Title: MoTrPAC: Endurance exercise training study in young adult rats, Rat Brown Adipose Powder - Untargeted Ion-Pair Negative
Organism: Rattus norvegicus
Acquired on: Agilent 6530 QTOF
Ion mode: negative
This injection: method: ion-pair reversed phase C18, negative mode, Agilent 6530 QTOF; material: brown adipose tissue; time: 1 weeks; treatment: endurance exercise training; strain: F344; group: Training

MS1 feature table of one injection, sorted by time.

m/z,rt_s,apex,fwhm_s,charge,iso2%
178.018,429,5.1e3,5,-,-
1086.135,429,5.0e3,4,1,22
856.095,429,3.7e3,4,-,-
726.040,429,3.3e3,3,-,-
722.056,429,3.0e3,3,-,-
392.964,429,3.0e3,15,-,-
328.935,429,2.6e3,9,-,-
730.087,429,2.2e3,11,-,-
774.095,430,6.8e3,5,1,-
747.079,430,6.6e3,4,-,-
892.120,430,6.6e3,8,1,-
969.185,430,4.4e3,10,1,-
906.133,430,4.0e3,4,-,-
559.028,430,3.0e3,9,2,-
673.594,430,2.7e3,9,-,-
613.072,430,2.6e3,10,-,-
963.152,430,2.5e3,9,-,-
655.995,431,2.6e3,11,-,-
356.059,432,5.7e3,8,-,-
99.116,432,3.3e3,5,-,-
60.266,432,3.1e3,5,-,-
99.213,432,2.9e3,4,-,-
60.214,432,2.8e3,4,-,-
408.012,433,4.5e3,7,-,-
60.320,433,3.1e3,5,-,-
1012.630,435,8.5e3,9,2,-
491.055,435,2.8e3,13,-,-
620.051,435,2.6e3,6,-,-
951.606,435,2.5e3,8,2,-
1015.638,436,8.4e3,6,2,-
698.078,436,7.5e3,11,1,56
638.024,436,7.0e3,6,1,-
576.030,436,6.9e3,12,1,54
673.093,436,4.3e3,10,-,-
954.614,436,4.2e3,6,2,-
418.968,436,3.7e3,7,-,-
1064.624,436,3.2e3,5,2,-
681.075,436,3.2e3,9,-,-
962.596,436,3.1e3,9,2,-
1023.618,436,3.0e3,6,2,-
551.044,436,2.4e3,9,-,-
778.042,436,2.4e3,10,-,-
720.053,437,1.1e4,5,1,32
782.060,437,9.8e3,6,-,-
726.040,437,5.2e3,4,-,-
401.045,437,5.0e3,8,-,-
856.097,437,3.7e3,6,1,-
820.090,437,3.7e3,11,1,-
603.049,437,3.4e3,11,-,-
802.028,437,3.3e3,8,-,-
804.039,437,3.0e3,6,-,-
1004.132,437,2.9e3,8,-,-
416.978,437,2.5e3,4,-,-
842.072,437,2.4e3,7,-,-
119.947,438,3.6e3,12,-,-
1108.114,438,2.7e3,8,1,-
922.129,438,2.6e3,16,-,-
1105.106,439,2.3e3,5,-,-
421.970,440,6.9e3,7,-,-
219.978,440,5.3e3,12,-,-
429.010,440,3.4e3,9,-,-
301.980,440,3.3e3,9,-,-
1127.090,440,3.1e3,7,-,-
1023.101,440,2.9e3,6,-,-
1029.115,440,2.9e3,7,-,-
645.096,441,1.0e4,5,1,-
420.019,441,5.3e3,7,-,-
385.041,441,4.6e3,7,-,-
502.015,441,4.0e3,8,1,-
442.003,441,3.1e3,8,-,-
494.057,441,2.5e3,8,-,-
407.022,442,9.7e3,7,-,-
426.029,442,9.2e3,9,1,-
344.026,442,6.5e3,8,-,-
667.078,442,4.6e3,6,-,-
480.033,442,2.8e3,7,-,-
425.973,442,2.6e3,9,-,-
343.969,442,2.5e3,8,-,-
343.998,442,2.4e3,8,-,-
143.992,443,6.5e3,13,-,-
259.023,443,5.6e3,10,-,-
508.032,443,4.2e3,8,-,-
382.012,443,2.7e3,15,-,-
334.977,443,2.7e3,14,-,-
437.984,443,2.6e3,7,-,-
438.993,443,2.6e3,10,-,-
383.984,443,2.5e3,10,-,-
582.074,443,2.4e3,5,-,-
507.974,443,2.3e3,8,-,-
282.958,444,3.6e3,15,-,-
522.967,444,3.6e3,13,-,-
258.991,444,2.8e3,10,-,-
356.995,444,2.7e3,9,-,-
350.979,444,2.6e3,14,-,-
1037.931,444,2.4e3,31,-,-
305.024,445,6.3e3,13,-,-
480.985,445,5.7e3,11,-,-
358.947,445,4.6e3,13,-,-
400.978,445,4.2e3,14,-,-
587.004,445,3.9e3,12,-,-
580.987,445,3.6e3,12,-,-
347.012,445,3.1e3,11,-,-
223.021,445,2.8e3,13,-,-
546.991,445,2.7e3,10,-,-
540.974,445,2.6e3,31,-,-
511.014,445,2.5e3,14,-,-
173.014,445,2.5e3,29,-,-
598.953,445,2.2e3,9,1,-
505.001,446,8.4e3,11,1,-
316.980,446,6.5e3,31,-,-
498.986,446,6.1e3,13,1,-
276.942,446,4.6e3,14,-,-
440.964,446,4.5e3,12,-,-
416.982,446,4.4e3,10,1,-
469.030,446,3.6e3,10,-,-
346.296,446,3.6e3,33,-,-
598.959,446,3.0e3,11,-,-
409.003,446,2.7e3,5,-,-
432.979,446,2.6e3,7,-,-
131.945,446,2.6e3,14,-,-
300.009,446,2.5e3,17,-,-
340.995,447,8.2e3,12,-,-
387.027,447,6.1e3,10,1,-
392.966,447,4.5e3,30,-,-
169.012,447,3.9e3,12,-,-
556.969,447,3.2e3,11,-,-
474.968,447,3.2e3,16,-,-
368.990,447,2.8e3,8,-,-
318.977,447,2.7e3,20,-,-
117.929,447,2.7e3,15,-,-
700.115,447,2.5e3,4,-,-
171.988,448,4.7e3,8,-,-
244.999,448,3.2e3,13,-,-
327.001,448,3.1e3,13,-,-
466.988,449,3.4e3,10,-,-
442.974,449,3.1e3,5,-,-
349.013,449,2.7e3,6,-,-
548.993,449,2.7e3,10,-,-
368.154,449,2.2e3,13,-,-
360.974,450,2.8e3,7,-,-
384.983,450,2.2e3,13,-,-
507.002,450,2.2e3,11,-,-
189.009,451,5.0e3,7,-,-
113.023,451,5.0e3,8,-,-
103.041,451,4.4e3,6,-,-
342.996,451,3.7e3,8,-,-
1024.007,451,3.3e3,5,-,-
157.012,451,3.2e3,5,-,-
85.028,451,3.1e3,5,-,-
185.007,451,3.0e3,7,-,-
606.985,451,2.9e3,8,-,-
439.980,451,2.2e3,7,-,-
103.004,452,1.0e4,7,-,-
355.005,452,9.9e3,6,-,-
480.997,452,7.8e3,5,-,-
189.008,452,5.5e3,9,-,-
213.002,452,3.9e3,5,-,-
465.000,452,3.7e3,6,-,-
115.997,452,2.8e3,7,-,-
206.981,452,2.8e3,6,-,-
160.963,452,2.6e3,7,-,-
370.991,452,2.6e3,6,-,-
87.009,453,6.9e3,11,-,-
413.081,453,5.3e3,7,-,-
187.982,453,5.2e3,5,-,-
342.074,453,3.9e3,5,-,-
205.984,453,2.9e3,13,-,-
323.030,453,2.6e3,5,-,-
534.983,453,2.2e3,7,-,-
320.093,454,5.9e3,6,-,-
432.113,454,2.4e3,8,-,-
414.020,454,2.2e3,6,-,-
311.015,455,6.9e3,10,-,-
313.990,455,3.8e3,12,-,-
393.017,455,3.0e3,8,-,-
490.992,455,3.0e3,18,-,-
277.123,456,4.0e3,5,-,-
415.003,456,3.4e3,8,-,-
215.185,456,3.2e3,13,-,-
277.181,456,2.3e3,15,-,-
115.921,457,4.8e3,16,-,-
340.119,457,4.8e3,5,-,-
100.934,457,3.8e3,31,-,-
426.025,457,3.2e3,13,-,-
199.023,457,2.6e3,6,-,-
572.991,457,2.5e3,13,-,-
374.993,458,7.3e3,17,1,-
99.926,458,3.6e3,17,-,-
292.991,458,3.2e3,5,-,-
378.188,458,2.8e3,15,-,-
185.044,458,2.6e3,11,-,-
215.922,458,2.2e3,13,-,-
677.102,458,2.2e3,5,-,-
236.972,459,5.4e3,34,-,-
372.171,459,5.1e3,14,1,-
456.995,459,4.4e3,18,-,-
516.955,459,3.9e3,12,1,-
545.015,459,3.0e3,15,-,-
546.991,459,2.7e3,14,-,-
472.147,459,2.4e3,13,-,-
505.001,460,9.4e3,14,-,-
438.991,460,4.1e3,14,-,-
400.984,460,3.8e3,14,-,-
131.945,460,3.7e3,14,-,-
469.029,460,3.5e3,15,-,-
223.020,460,3.4e3,16,-,-
474.970,460,3.3e3,14,-,-
520.991,460,2.9e3,10,-,-
318.976,460,2.7e3,11,-,-
334.979,460,2.7e3,14,-,-
310.202,460,2.5e3,32,-,-
463.012,461,9.0e3,15,1,-
480.985,461,6.7e3,12,1,-
587.003,461,5.1e3,13,1,-
440.964,461,4.4e3,11,1,-
347.012,461,4.0e3,13,-,-
434.952,461,3.8e3,14,-,-
282.958,461,3.7e3,16,-,-
176.989,461,3.5e3,14,-,-
598.960,461,2.8e3,13,-,-
511.017,461,2.7e3,12,-,-
458.968,461,2.3e3,7,-,-
132.924,462,8.0e3,16,-,-
498.985,462,6.8e3,14,-,-
306.049,462,6.4e3,6,-,-
378.100,462,4.7e3,7,-,-
482.995,462,4.2e3,7,-,-
522.968,462,3.6e3,14,1,-
119.948,462,3.3e3,12,-,-
556.970,462,3.3e3,14,1,-
507.978,462,2.6e3,16,-,-
565.001,462,2.4e3,8,-,-
520.982,462,2.4e3,8,-,-
305.025,463,8.7e3,13,-,-
387.026,463,7.4e3,15,-,-
407.019,463,6.7e3,7,-,-
454.174,463,5.2e3,13,-,-
580.986,463,4.8e3,13,-,-
306.074,463,4.3e3,7,-,-
489.023,463,4.0e3,8,-,-
390.144,463,3.6e3,17,1,48
622.975,463,2.6e3,16,-,-
429.013,463,2.6e3,12,-,-
409.993,463,2.6e3,6,-,-
188.019,463,2.4e3,12,-,-
356.992,463,2.4e3,15,-,-
425.032,463,2.3e3,16,-,-
511.227,463,2.3e3,7,-,-
340.995,464,1.1e4,14,-,-
398.982,464,9.3e3,15,-,-
296.185,464,6.0e3,13,-,-
425.973,464,3.2e3,17,-,-
424.001,464,2.6e3,13,-,-
258.990,464,2.5e3,14,-,-
418.093,464,2.3e3,5,-,-
536.176,464,2.2e3,14,-,-
143.992,465,6.9e3,18,-,-
299.160,465,2.9e3,9,-,-
562.986,465,2.7e3,8,-,-
538.994,465,2.5e3,20,-,-
376.119,465,2.4e3,19,-,-
445.009,466,3.6e3,14,-,-
258.992,466,2.4e3,12,-,-
259.022,467,1.2e4,9,-,-
341.023,467,6.7e3,11,-,-
219.979,467,6.0e3,18,-,-
344.000,467,4.2e3,8,-,-
363.007,467,4.0e3,14,-,-
383.984,467,2.9e3,17,-,-
353.075,467,2.4e3,7,-,-
253.968,469,5.1e3,7,-,-
276.942,469,4.7e3,20,-,-
200.955,469,3.9e3,8,-,-
429.021,469,3.0e3,4,-,-
512.969,469,2.6e3,4,-,-
250.994,469,2.5e3,8,-,-
96.970,470,1.1e4,9,-,-
168.991,470,6.2e3,8,-,-
360.971,470,4.4e3,5,-,-
445.949,470,2.3e3,6,-,-
338.989,471,3.9e3,6,-,-
449.057,473,1.1e4,5,1,-
511.037,473,6.8e3,5,1,-
599.985,473,3.3e3,6,-,-
268.916,473,2.9e3,7,-,-
839.043,474,1.1e4,5,1,-
427.014,474,8.8e3,7,1,-
583.058,474,7.4e3,6,1,-
861.025,474,6.3e3,4,1,12
438.969,474,5.6e3,6,1,57
1163.080,474,5.4e3,5,1,17
280.022,474,5.0e3,6,-,-
78.960,474,4.9e3,10,-,-
441.945,474,4.5e3,7,-,-
1031.029,474,3.5e3,7,1,30
1185.059,474,3.4e3,6,1,-
745.032,474,3.4e3,6,-,-
505.975,474,3.3e3,6,-,-
706.993,474,2.4e3,6,-,-
593.969,474,2.3e3,5,-,-
754.024,475,1.1e4,6,1,9
386.024,475,1.0e4,6,-,-
423.969,475,9.6e3,6,1,-
429.988,475,7.8e3,6,-,-
1009.048,475,6.4e3,6,1,21
486.967,475,6.3e3,6,1,-
503.000,475,6.0e3,7,1,-
748.006,475,5.6e3,6,1,-
691.028,475,4.3e3,6,1,-
481.017,475,4.2e3,7,1,-
685.014,475,3.7e3,7,1,-
302.004,475,3.2e3,7,-,-
1100.042,475,3.2e3,6,1,-
442.986,475,3.2e3,6,-,-
1094.024,475,3.0e3,6,-,-
769.991,475,3.0e3,6,-,-
767.022,475,2.7e3,6,-,-
509.016,475,2.5e3,8,-,-
1113.042,475,2.3e3,5,-,-
211.001,476,3.1e3,6,-,-
524.983,476,2.8e3,7,-,-
483.992,476,2.6e3,7,1,-
832.985,476,2.4e3,6,1,-
789.003,476,2.4e3,7,-,-
492.984,477,7.8e3,7,1,-
983.993,477,4.4e3,12,-,-
789.074,477,2.8e3,5,-,-
527.959,477,2.3e3,6,-,-
426.984,479,4.2e3,3,-,-
486.931,479,3.0e3,4,-,-
979.947,480,9.5e3,6,-,-
1019.052,480,4.8e3,6,1,-
376.093,480,3.0e3,5,-,-
1078.026,480,2.2e3,4,-,-
1065.041,481,9.1e3,6,-,-
1034.062,481,6.1e3,5,1,-
517.001,481,4.6e3,7,-,-
801.991,481,3.6e3,6,-,-
1087.022,481,3.0e3,6,-,-
450.993,481,2.3e3,6,-,-
384.005,482,1.1e4,6,1,-
1102.030,482,9.7e3,5,1,18
368.996,482,8.9e3,6,1,-
446.933,482,7.0e3,6,-,-
444.982,482,6.0e3,6,1,-
1066.059,482,4.7e3,5,-,-
78.954,482,3.7e3,6,-,-
795.973,482,3.7e3,6,-,-
1065.574,482,3.4e3,5,1,-
1132.050,482,3.3e3,5,-,-
532.008,482,2.8e3,12,-,-
434.041,482,2.4e3,6,-,-
1069.060,482,2.4e3,5,2,-
1117.041,483,1.0e4,5,1,-
1110.069,483,7.1e3,5,-,-
816.999,483,6.8e3,6,-,-
748.029,483,5.8e3,5,-,-
461.943,483,4.8e3,5,-,-
1111.050,483,3.8e3,5,1,-
902.554,483,3.8e3,4,2,-
447.950,483,3.3e3,6,-,-
234.959,483,3.0e3,6,-,-
306.055,483,2.9e3,6,-,-
59.010,483,2.9e3,6,-,-
980.947,483,2.8e3,6,-,-
453.969,483,2.7e3,6,-,-
510.943,483,2.7e3,7,-,-
370.042,483,2.7e3,6,-,-
531.969,483,2.7e3,6,-,-
1076.564,483,2.5e3,5,2,-
466.004,483,2.4e3,6,-,-
1073.584,483,2.3e3,4,-,-
1084.067,483,2.3e3,4,-,-
983.926,484,3.4e3,6,-,-
754.008,484,2.3e3,5,-,-
525.988,487,2.8e3,8,-,-
510.979,487,2.4e3,3,-,-
217.003,488,7.2e3,23,-,-
214.181,488,4.2e3,21,-,-
381.009,490,3.5e3,23,-,-
383.983,490,2.4e3,23,-,-
161.914,492,4.6e3,19,-,-
141.017,492,3.1e3,24,-,-
234.976,493,3.0e3,22,-,-
225.927,494,5.3e3,22,-,-
222.953,494,3.5e3,12,-,-
301.981,494,3.1e3,24,-,-
306.050,494,2.8e3,6,-,-
243.899,496,2.4e3,22,-,-
219.977,497,4.5e3,23,-,-
143.991,498,3.6e3,23,-,-
134.047,501,2.9e3,5,-,-
356.104,501,2.3e3,6,-,-
296.083,501,2.3e3,4,-,-
434.072,502,4.1e3,7,1,-
358.198,503,2.4e3,11,-,-
116.928,503,2.3e3,10,-,-
354.133,504,4.8e3,6,-,-
420.043,506,7.7e3,5,1,-
417.066,506,3.3e3,6,-,-
